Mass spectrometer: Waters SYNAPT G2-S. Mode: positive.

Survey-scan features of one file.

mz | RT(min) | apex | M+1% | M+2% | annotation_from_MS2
746.561 | 13.47 | 6.1e2 | 36 | - |
593.332 | 13.47 | 6.2e2 | - | - |
943.715 | 13.50 | 5.9e2 | - | - |
361.365 | 13.50 | 1.0e3 | - | - |
930.751 | 13.50 | 5.6e2 | - | - |
615.501 | 13.50 | 5.6e2 | - | - |
570.458 | 13.50 | 7.8e2 | - | - |
925.681 | 13.50 | 6.1e2 | - | - |
910.718 | 13.51 | 6.8e2 | 90 | - |
360.363 | 13.51 | 3.3e3 | - | - |
912.732 | 13.52 | 6.6e2 | - | - |
885.712 | 13.52 | 5.9e2 | - | - |
591.497 | 13.52 | 5.6e2 | - | - |
780.670 | 13.52 | 5.7e2 | - | - |
605.550 | 13.52 | 2.9e3 | - | - |
473.399 | 13.52 | 1.2e3 | - | - |
301.285 | 13.52 | 6.1e2 | - | - |
954.722 | 13.53 | 7.4e2 | - | - |
797.627 | 13.53 | 6.3e2 | - | - |
338.342 | 13.53 | 6.9e2 | - | - |
771.611 | 13.53 | 6.7e2 | 63 | - |
280.097 | 13.54 | 9.2e2 | - | - |
929.706 | 13.54 | 8.6e2 | - | - |
615.494 | 13.54 | 7.7e2 | - | - |
930.739 | 13.54 | 7.5e2 | 26 | - |
929.718 | 13.55 | 1.4e3 | - | - |
925.700 | 13.55 | 5.9e2 | 64 | - |
614.482 | 13.55 | 9.1e2 | - | - |
1132.789 | 13.55 | 7.2e2 | - | - |
512.418 | 13.55 | 6.2e2 | - | - |
794.677 | 13.56 | 5.8e2 | - | - |
611.349 | 13.57 | 8.6e2 | - | - |
179.070 | 13.58 | 5.7e2 | - | - |
468.393 | 13.58 | 6.8e2 | - | - |
526.435 | 13.58 | 6.2e2 | - | - |
911.728 | 13.59 | 1.3e3 | - | - |
929.738 | 13.59 | 1.2e3 | - | - |
771.604 | 13.59 | 6.0e2 | - | - |
341.267 | 13.65 | 5.9e2 | - | - |
179.071 | 13.66 | 8.5e2 | - | - |
925.697 | 13.66 | 8.7e2 | - | - |
607.557 | 13.66 | 6.5e2 | - | - |
928.730 | 13.66 | 6.2e2 | - | - |
407.337 | 13.66 | 5.9e2 | - | - |
593.339 | 13.66 | 1.3e3 | 27 | - |
618.619 | 13.66 | 9.2e2 | - | - |
161.060 | 13.67 | 1.1e4 | 12 | - |
631.570 | 13.67 | 5.6e2 | - | - |
927.718 | 13.67 | 8.3e2 | - | - |
885.709 | 13.67 | 6.1e2 | - | - |
133.065 | 13.68 | 2.9e3 | 12 | - |
702.536 | 13.68 | 6.6e2 | - | - |
787.582 | 13.68 | 6.6e2 | - | - |
797.624 | 13.68 | 5.8e2 | - | - |
631.622 | 13.68 | 7.3e2 | - | - |
930.740 | 13.68 | 7.9e2 | - | - |
954.722 | 13.68 | 7.8e2 | 84 | - |
1131.796 | 13.69 | 6.4e2 | - | - |
593.333 | 13.70 | 6.5e2 | - | - |
658.510 | 13.70 | 7.2e2 | - | - |
384.334 | 13.72 | 5.6e2 | - | - |
280.097 | 13.74 | 8.4e2 | - | - |
730.924 | 13.74 | 5.8e2 | - | - |
772.613 | 13.74 | 6.5e2 | - | - |
925.690 | 13.74 | 6.2e2 | - | - |
911.728 | 13.75 | 1.2e3 | - | - |
743.943 | 13.75 | 5.7e2 | - | - |
603.535 | 13.75 | 7.1e2 | - | - |
570.461 | 13.75 | 6.4e2 | - | - |
625.364 | 13.76 | 1.6e3 | - | - |
927.734 | 13.76 | 9.2e2 | - | - |
631.621 | 13.76 | 8.8e2 | - | - |
943.720 | 13.76 | 6.2e2 | - | - |
761.927 | 13.76 | 6.2e2 | - | - |
955.754 | 13.76 | 5.7e2 | - | - |
911.732 | 13.76 | 1.3e3 | - | - |
792.675 | 13.77 | 7.8e2 | - | - |
926.689 | 13.79 | 5.6e2 | - | - |
780.674 | 13.79 | 7.2e2 | - | - |
928.694 | 13.79 | 6.4e2 | - | - |
493.388 | 13.80 | 8.5e2 | 39 | - |
589.482 | 13.80 | 6.3e2 | - | - |
430.389 | 13.81 | 9.5e2 | - | - |
912.727 | 13.81 | 6.6e2 | - | - |
730.929 | 13.81 | 9.8e2 | - | - |
955.739 | 13.81 | 6.8e2 | - | - |
790.562 | 13.81 | 1.2e3 | - | - |
885.715 | 13.81 | 8.0e2 | - | - |
923.699 | 13.82 | 5.7e2 | - | - |
925.689 | 13.83 | 7.2e2 | - | - |
787.599 | 13.83 | 6.6e2 | - | - |
182.191 | 13.84 | 1.3e3 | - | - |
792.670 | 13.84 | 1.2e3 | - | - |
570.458 | 13.84 | 8.3e2 | 39 | - |
790.550 | 13.84 | 6.4e2 | - | - |
909.700 | 13.84 | 6.3e2 | - | - |
911.747 | 13.84 | 5.6e2 | - | - |
929.729 | 13.84 | 1.1e3 | - | - |
928.709 | 13.85 | 1.5e3 | - | - |
943.723 | 13.85 | 6.9e2 | 67 | 43 |
591.496 | 13.85 | 5.5e2 | - | - |
767.658 | 13.85 | 1.2e3 | - | - |
744.440 | 13.85 | 6.8e2 | - | - |
279.094 | 13.88 | 4.1e3 | - | - | C18H15OP [M+H]+
526.431 | 13.88 | 9.0e2 | 43 | - |
929.711 | 13.88 | 8.5e2 | - | - |
783.653 | 13.88 | 6.2e2 | - | - |
290.087 | 13.89 | 7.8e2 | - | - |
787.568 | 13.92 | 5.6e2 | - | - |
607.354 | 13.92 | 1.7e3 | 41 | - |
911.738 | 13.92 | 9.7e2 | 92 | - |
614.478 | 13.92 | 6.9e2 | - | - |
361.366 | 13.92 | 6.8e2 | - | - |
467.377 | 13.92 | 6.4e2 | - | - |
443.335 | 13.92 | 5.5e2 | - | - |
312.362 | 13.93 | 8.7e2 | 25 | - |
575.499 | 13.93 | 6.1e2 | - | - |
945.716 | 13.93 | 5.7e2 | - | - |
943.712 | 13.93 | 6.9e2 | - | - |
631.570 | 13.95 | 6.1e2 | - | - |
782.650 | 13.96 | 1.2e3 | - | - |
731.431 | 13.96 | 9.4e2 | - | - |
969.725 | 13.96 | 6.9e2 | - | - |
930.757 | 13.96 | 5.7e2 | - | - |
955.719 | 13.96 | 6.5e2 | 49 | - |
393.305 | 13.96 | 6.4e2 | - | - |
579.534 | 13.96 | 6.1e2 | - | - |
482.405 | 13.97 | 6.5e2 | - | - |
788.607 | 13.97 | 6.2e2 | - | - |
930.740 | 13.98 | 8.3e2 | - | - |
658.510 | 13.98 | 6.3e2 | - | - |
766.655 | 13.98 | 2.4e3 | - | - |
843.597 | 13.98 | 5.6e2 | - | - |
603.538 | 13.98 | 9.6e2 | - | - |
615.497 | 13.99 | 6.2e2 | - | - |
270.279 | 14.00 | 1.6e3 | 27 | - |
790.555 | 14.00 | 7.5e2 | - | - |
912.735 | 14.00 | 9.8e2 | - | - |
793.673 | 14.00 | 7.9e2 | - | - |
791.562 | 14.00 | 6.6e2 | - | - |
929.737 | 14.01 | 1.3e3 | - | - |
311.256 | 14.01 | 8.0e2 | - | - |
761.917 | 14.01 | 7.9e2 | - | - |
355.282 | 14.01 | 5.6e2 | - | - |
928.711 | 14.02 | 1.7e3 | - | - |
927.707 | 14.02 | 1.3e3 | - | - |
282.279 | 14.02 | 6.5e2 | - | - |
772.611 | 14.02 | 6.5e2 | 45 | - |
780.670 | 14.02 | 6.4e2 | - | - |
607.360 | 14.02 | 6.1e2 | 54 | - |
182.191 | 14.02 | 1.6e3 | - | - |
954.719 | 14.02 | 8.1e2 | - | - |
1131.787 | 14.02 | 7.6e2 | - | - |
913.741 | 14.02 | 6.9e2 | 47 | - |
301.286 | 14.02 | 6.9e2 | - | - |
744.445 | 14.02 | 6.6e2 | - | - |
943.721 | 14.04 | 8.8e2 | - | - |
782.659 | 14.04 | 1.1e3 | 58 | - |
797.626 | 14.04 | 7.6e2 | 58 | - |
761.927 | 14.05 | 6.9e2 | 104 | - |
607.558 | 14.05 | 5.5e2 | - | - |
400.378 | 14.05 | 9.8e2 | - | - |
930.757 | 14.05 | 5.5e2 | - | - |
926.701 | 14.06 | 5.5e2 | - | - |
605.550 | 14.06 | 3.7e3 | - | - |
618.618 | 14.06 | 9.0e2 | - | - |
743.939 | 14.06 | 6.8e2 | 72 | - |
731.444 | 14.06 | 6.2e2 | - | - |
570.456 | 14.06 | 5.7e2 | - | - |
761.920 | 14.06 | 1.0e3 | - | - |
441.298 | 14.06 | 8.7e2 | 28 | - |
1132.790 | 14.06 | 6.5e2 | - | - |
927.703 | 14.07 | 7.8e2 | - | - |
605.606 | 14.08 | 1.3e3 | - | - |
925.700 | 14.08 | 1.1e3 | - | - |
630.619 | 14.08 | 1.8e3 | - | - |
942.716 | 14.08 | 8.7e2 | - | - |
909.715 | 14.08 | 1.5e3 | - | - |
927.735 | 14.09 | 7.3e2 | 85 | - |
927.719 | 14.09 | 1.2e3 | - | - |
730.933 | 14.10 | 1.8e3 | - | - |
910.714 | 14.10 | 8.5e2 | - | - |
783.653 | 14.10 | 7.9e2 | - | - |
467.373 | 14.10 | 7.8e2 | - | - |
955.735 | 14.10 | 6.4e2 | 50 | - |
937.743 | 14.10 | 6.0e2 | - | - |
551.503 | 14.10 | 5.6e2 | - | - |
607.559 | 14.14 | 6.0e2 | - | - |
911.740 | 14.15 | 1.1e3 | - | - |
910.723 | 14.15 | 9.9e2 | - | - |
577.519 | 14.15 | 1.4e3 | - | - |
575.503 | 14.15 | 8.3e2 | - | - |
771.615 | 14.15 | 7.8e2 | - | - |
295.194 | 14.15 | 6.0e2 | - | - |
813.600 | 14.15 | 5.8e2 | 54 | - |
790.560 | 14.16 | 1.1e3 | - | - |
911.729 | 14.17 | 1.7e3 | - | - |
606.554 | 14.17 | 1.7e3 | - | - |
311.254 | 14.17 | 7.1e2 | - | - |
822.640 | 14.17 | 5.9e2 | - | - |
1131.787 | 14.18 | 7.0e2 | - | - |
614.485 | 14.18 | 6.8e2 | - | - |
792.670 | 14.19 | 1.4e3 | - | - |
384.334 | 14.19 | 8.6e2 | - | - |
885.717 | 14.19 | 6.0e2 | - | - |
301.212 | 14.19 | 1.2e3 | - | - |
369.352 | 14.19 | 8.4e2 | - | - |
943.710 | 14.19 | 8.2e2 | 52 | 54 |
295.196 | 14.19 | 6.9e2 | - | - |
771.608 | 14.19 | 1.1e3 | - | - |
519.406 | 14.19 | 5.7e2 | - | - |
383.331 | 14.20 | 2.2e3 | - | - |
928.694 | 14.20 | 6.8e2 | - | - |
604.603 | 14.21 | 2.6e3 | - | - | Cer 40:1;O2, C40H79NO3 [M+H-H2O]+
782.650 | 14.21 | 1.4e3 | - | - |
631.565 | 14.21 | 9.6e2 | - | - |
913.739 | 14.21 | 6.6e2 | - | - |
731.434 | 14.21 | 1.3e3 | - | - |
743.940 | 14.21 | 8.0e2 | 63 | - |
812.543 | 14.21 | 6.4e2 | - | - |
603.539 | 14.21 | 6.3e2 | - | - |
791.563 | 14.21 | 6.2e2 | - | - |
628.502 | 14.21 | 6.0e2 | - | - |
365.281 | 14.22 | 5.7e2 | - | - |
812.533 | 14.22 | 5.5e2 | - | - |
955.724 | 14.23 | 7.1e2 | - | - |
929.735 | 14.23 | 1.6e3 | 61 | 19 |
1131.790 | 14.23 | 8.6e2 | - | - |
329.250 | 14.23 | 7.3e2 | - | - |
338.342 | 14.23 | 7.0e2 | - | - |
927.732 | 14.23 | 6.6e2 | - | - |
883.702 | 14.24 | 5.6e2 | - | - |
772.611 | 14.24 | 6.6e2 | - | - |
761.926 | 14.25 | 8.2e2 | - | - |
731.940 | 14.25 | 6.7e2 | - | - |
797.627 | 14.25 | 6.7e2 | 58 | - |
578.523 | 14.25 | 6.6e2 | 42 | - |
441.298 | 14.25 | 9.1e2 | - | - |
162.063 | 14.25 | 7.3e2 | - | - |
229.086 | 14.25 | 6.9e2 | - | - |
685.549 | 14.25 | 6.8e2 | - | - |
442.300 | 14.25 | 5.7e2 | - | - |
813.618 | 14.25 | 5.5e2 | - | - |
522.596 | 14.26 | 6.6e2 | - | - |
780.673 | 14.26 | 5.6e2 | - | - |
794.681 | 14.26 | 5.5e2 | - | - |
607.355 | 14.26 | 9.5e2 | - | - |
929.752 | 14.26 | 6.5e2 | - | - |
909.716 | 14.26 | 1.2e3 | - | - |
954.723 | 14.26 | 9.0e2 | - | - |
771.607 | 14.26 | 8.1e2 | - | - |
783.656 | 14.26 | 7.2e2 | - | - |
615.498 | 14.26 | 5.8e2 | - | - |
240.233 | 14.27 | 1.0e3 | - | - |
943.714 | 14.27 | 7.8e2 | - | - |
430.385 | 14.27 | 6.1e2 | - | - |
579.533 | 14.27 | 6.7e2 | - | - |
941.701 | 14.27 | 5.6e2 | - | - |
929.711 | 14.28 | 1.0e3 | - | - |
761.920 | 14.28 | 9.3e2 | - | - |
575.505 | 14.28 | 9.1e2 | - | - |
731.441 | 14.28 | 8.3e2 | - | - |
926.701 | 14.28 | 6.2e2 | - | - |
822.650 | 14.28 | 5.6e2 | - | - |
493.388 | 14.29 | 8.5e2 | - | - |
783.649 | 14.29 | 6.7e2 | - | - |
930.724 | 14.29 | 5.7e2 | - | - |
910.720 | 14.30 | 7.8e2 | - | - |
625.363 | 14.30 | 6.9e2 | - | - |
925.693 | 14.31 | 7.7e2 | - | - |
620.596 | 14.31 | 6.0e2 | - | - |
780.672 | 14.31 | 5.9e2 | - | - |
937.746 | 14.33 | 5.6e2 | - | - |
928.712 | 14.33 | 1.4e3 | - | - |
280.097 | 14.34 | 9.2e2 | - | - |
771.616 | 14.34 | 8.6e2 | - | - |
762.421 | 14.34 | 6.7e2 | - | - |
744.440 | 14.34 | 6.8e2 | - | - |
955.738 | 14.34 | 5.9e2 | - | - |
954.736 | 14.34 | 5.8e2 | - | - |
797.630 | 14.35 | 7.5e2 | 60 | - |
631.628 | 14.35 | 6.3e2 | - | - |
430.390 | 14.36 | 8.3e2 | - | - |
792.673 | 14.36 | 1.0e3 | - | - |
941.706 | 14.36 | 7.4e2 | - | - |
945.721 | 14.36 | 5.7e2 | - | - |
270.280 | 14.40 | 1.0e3 | - | - |
716.555 | 14.40 | 5.6e2 | 59 | - |
787.578 | 14.40 | 5.5e2 | - | - |
927.705 | 14.41 | 1.1e3 | - | - |
312.363 | 14.41 | 7.6e2 | - | - |
927.718 | 14.41 | 9.3e2 | - | - |
943.726 | 14.41 | 6.7e2 | - | - |
925.716 | 14.41 | 6.0e2 | - | - |
782.661 | 14.41 | 5.6e2 | 66 | - |
182.191 | 14.42 | 1.3e3 | - | - |
365.278 | 14.43 | 9.0e2 | 22 | - |
929.749 | 14.43 | 6.0e2 | - | - |
928.706 | 14.44 | 1.0e3 | - | - |
787.592 | 14.44 | 7.8e2 | 58 | - |
111.092 | 14.44 | 6.0e2 | - | - |
577.513 | 14.45 | 5.6e2 | - | - |
909.715 | 14.45 | 7.6e2 | - | - |
381.252 | 14.48 | 6.0e2 | - | - |
365.276 | 14.49 | 5.5e2 | - | - |
98.976 | 14.49 | 3.8e3 | - | - |
140.002 | 14.49 | 6.4e2 | - | - |
187.145 | 14.53 | 7.1e2 | - | - |
418.578 | 14.53 | 6.9e2 | - | - |
1034.382 | 14.54 | 8.9e2 | 41 | - |
428.037 | 14.55 | 2.7e3 | - | - |
508.002 | 14.55 | 1.0e3 | - | - |
261.127 | 14.55 | 1.0e3 | - | - |
790.104 | 14.56 | 3.4e3 | 23 | - |
384.565 | 14.56 | 2.1e3 | 36 | - |
836.146 | 14.56 | 1.3e3 | 45 | - |
872.148 | 14.57 | 5.7e2 | - | - |
1197.387 | 14.58 | 7.1e2 | - | - |
768.122 | 14.58 | 1.2e4 | 30 | - |
812.081 | 14.58 | 1.2e3 | - | - |
159.059 | 14.58 | 8.0e2 | - | - |
1196.796 | 14.58 | 7.1e2 | - | - |
1061.291 | 14.58 | 5.7e2 | - | - |
836.154 | 14.59 | 1.2e3 | - | - |
1197.192 | 14.59 | 7.5e2 | - | - |
136.062 | 14.60 | 7.4e2 | - | - |
1158.953 | 14.60 | 1.0e3 | - | - |
366.140 | 14.60 | 1.0e3 | - | - |
760.233 | 14.62 | 8.1e2 | - | - |
380.118 | 14.62 | 2.1e3 | - | - |
1145.996 | 14.62 | 1.5e3 | - | - |
759.231 | 14.63 | 2.5e3 | - | - |
953.481 | 14.64 | 1.3e3 | - | - |
870.196 | 14.77 | 1.1e3 | - | - |
1002.272 | 14.82 | 1.0e3 | - | - |
